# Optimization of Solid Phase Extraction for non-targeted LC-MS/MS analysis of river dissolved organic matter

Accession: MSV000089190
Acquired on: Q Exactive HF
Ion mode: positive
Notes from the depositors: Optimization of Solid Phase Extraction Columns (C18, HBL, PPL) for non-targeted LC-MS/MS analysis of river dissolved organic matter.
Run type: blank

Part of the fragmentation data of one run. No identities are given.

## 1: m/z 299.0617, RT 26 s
91.058 4
94.086 3
101.930 4
281.052 9
283.030 24
299.061 100

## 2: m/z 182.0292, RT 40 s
80.946 7
98.956 2
112.972 1
116.966 15
126.987 1
130.982 20
131.953 2
144.961 2
144.997 14
146.977 1
154.981 2
156.997 7
159.013 100
168.014 2
175.008 4
182.029 2

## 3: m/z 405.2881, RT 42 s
57.071 5
74.097 100
179.981 6
185.160 10

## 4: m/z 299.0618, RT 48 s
73.047 6
219.874 10
281.051 8
283.028 18
285.028 8
299.062 100

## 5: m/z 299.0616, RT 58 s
112.143 4
281.050 6
283.028 21
285.029 7
299.061 100

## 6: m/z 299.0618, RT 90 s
66.052 4
219.883 17
281.050 7
283.029 15
299.062 100

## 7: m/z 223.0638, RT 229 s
76.038 25
91.058 36
177.090 25
187.052 27
205.062 100
223.063 45

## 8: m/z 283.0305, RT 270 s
68.231 7
76.289 7
147.442 7
188.380 8
220.183 26
266.997 11
268.977 100

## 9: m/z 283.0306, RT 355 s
59.228 10
149.508 11
224.383 18
266.999 13
267.718 10
268.977 100

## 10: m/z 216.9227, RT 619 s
80.948 100
90.977 26
157.100 1

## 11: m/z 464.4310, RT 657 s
57.071 10
74.097 100
99.861 3
217.934 22
303.335 6
424.243 4

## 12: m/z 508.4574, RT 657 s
57.070 10
74.097 100
303.324 5
411.737 4

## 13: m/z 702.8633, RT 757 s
90.977 67
158.964 63
226.952 100
303.329 11
362.924 7

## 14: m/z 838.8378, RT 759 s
83.901 5
90.977 58
158.964 55
226.952 100
303.324 18
326.896 5
362.926 15
430.912 7
623.105 5
694.871 5

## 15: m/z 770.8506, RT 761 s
70.949 5
73.091 5
84.875 4
90.977 63
158.878 6
158.964 51
226.951 100
303.329 11
362.923 11
430.916 5

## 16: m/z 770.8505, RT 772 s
64.026 3
90.977 49
151.178 3
158.964 51
177.115 3
226.951 100
303.330 5
362.925 7

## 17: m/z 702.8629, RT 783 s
67.039 3
78.911 2
90.977 67
158.964 55
226.951 100
246.007 2
250.901 2
303.323 5
362.927 3
642.582 3

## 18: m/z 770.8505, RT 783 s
90.977 59
158.964 60
189.233 3
226.951 100
306.275 3
310.039 3
310.078 3
362.925 6
478.529 3
508.270 3

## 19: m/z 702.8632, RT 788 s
90.977 61
158.964 58
226.951 100
226.977 5
294.936 3
303.329 6
362.924 7
478.378 2
661.572 2

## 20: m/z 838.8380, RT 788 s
90.977 46
158.964 48
159.885 3
181.036 3
226.928 6
226.952 100
294.939 8
303.320 10
342.828 4
362.927 22
411.228 3
743.705 4
834.259 4

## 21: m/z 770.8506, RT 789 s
90.977 57
142.057 2
158.964 54
226.951 100
303.319 6
362.926 12
676.879 3

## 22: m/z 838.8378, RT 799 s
90.977 43
149.894 3
158.964 51
226.951 100
303.304 5
303.344 7
362.926 14
430.912 6

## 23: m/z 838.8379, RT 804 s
72.008 3
85.990 3
90.977 48
140.840 3
158.964 47
226.927 5
226.952 100
292.120 3
294.939 5
362.926 18
430.910 6

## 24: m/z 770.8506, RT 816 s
90.977 58
158.964 45
226.951 100
226.977 5
272.277 3
294.939 5
299.071 3
362.925 11

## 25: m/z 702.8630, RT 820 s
90.977 65
158.964 57
165.085 2
226.951 100
226.976 5
294.937 4
303.318 3
362.923 5

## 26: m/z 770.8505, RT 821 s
69.061 3
90.977 58
158.964 71
226.951 100
274.988 3
362.924 6

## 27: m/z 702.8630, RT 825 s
90.977 68
96.860 2
158.964 64
226.952 100
226.977 5
270.979 2
294.941 3
303.314 3
362.925 6
403.862 2

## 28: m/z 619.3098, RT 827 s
77.022 4
236.982 5
293.964 5
303.330 5
499.358 19
619.310 100

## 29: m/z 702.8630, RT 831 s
90.977 85
158.964 68
226.951 100
233.790 3
294.940 3
303.316 4
303.348 4
362.925 5
508.541 3

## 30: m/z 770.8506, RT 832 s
90.977 62
158.964 59
223.748 4
226.951 100
289.880 3
362.926 10
454.383 3
697.098 3

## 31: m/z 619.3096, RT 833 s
61.914 4
74.097 6
82.873 6
223.916 10
378.252 5
499.358 19
619.311 100

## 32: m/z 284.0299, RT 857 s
55.161 10
100.356 11
157.043 9
203.420 10
224.420 12
228.016 11
269.975 100

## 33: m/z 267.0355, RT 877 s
61.012 7
67.936 4
73.047 98
91.058 100
206.186 4
211.028 7
213.029 4
219.877 7
227.022 14
229.002 37
247.012 8
249.051 9
251.004 6
252.984 25
265.019 20
267.034 16

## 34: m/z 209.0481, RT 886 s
55.019 29
68.083 12
125.082 42
159.925 13
173.036 50
191.047 100
203.881 23
203.938 36
207.033 19
209.048 26

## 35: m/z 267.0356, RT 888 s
69.900 5
73.047 100
91.058 94
93.037 5
140.817 5
203.881 8
211.027 7
213.030 6
219.876 8
225.043 6
227.022 15
229.002 42
231.042 6
249.052 9
251.006 8
252.983 29
265.020 16
267.035 22

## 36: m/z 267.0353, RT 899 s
61.011 3
73.047 98
75.026 3
91.058 100
211.027 8
223.024 4
223.047 4
225.043 4
227.022 12
229.001 31
240.947 3
247.012 7
248.992 2
249.053 3
251.004 7
252.983 24
265.019 18
267.034 23

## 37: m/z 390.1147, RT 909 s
220.202 11
283.001 4
283.030 100
285.010 8
285.045 61
291.845 5
301.042 6
303.342 6

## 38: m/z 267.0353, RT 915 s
55.976 2
73.047 95
91.058 100
112.910 2
114.074 2
210.990 3
211.028 7
220.156 3
220.179 6
223.026 4
225.043 5
227.023 11
229.001 34
240.945 3
247.012 6
248.991 4
250.967 2
251.004 7
252.984 31
264.988 3
265.019 19
267.035 21

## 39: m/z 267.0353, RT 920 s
57.949 2
73.047 95
75.027 3
77.042 2
91.058 100
93.037 2
160.888 2
187.898 2
192.982 2
211.028 5
225.043 4
225.210 3
227.023 10
229.002 33
240.947 4
247.011 8
248.992 6
251.004 6
252.984 25
265.020 18
267.034 16

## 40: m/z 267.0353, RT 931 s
73.047 100
75.027 3
79.022 2
82.118 2
91.058 97
194.968 2
211.028 5
225.042 5
227.023 10
229.001 38
240.945 3
247.011 7
248.988 4
249.053 2
250.970 5
251.004 5
252.983 27
253.956 2
265.020 18
267.034 20
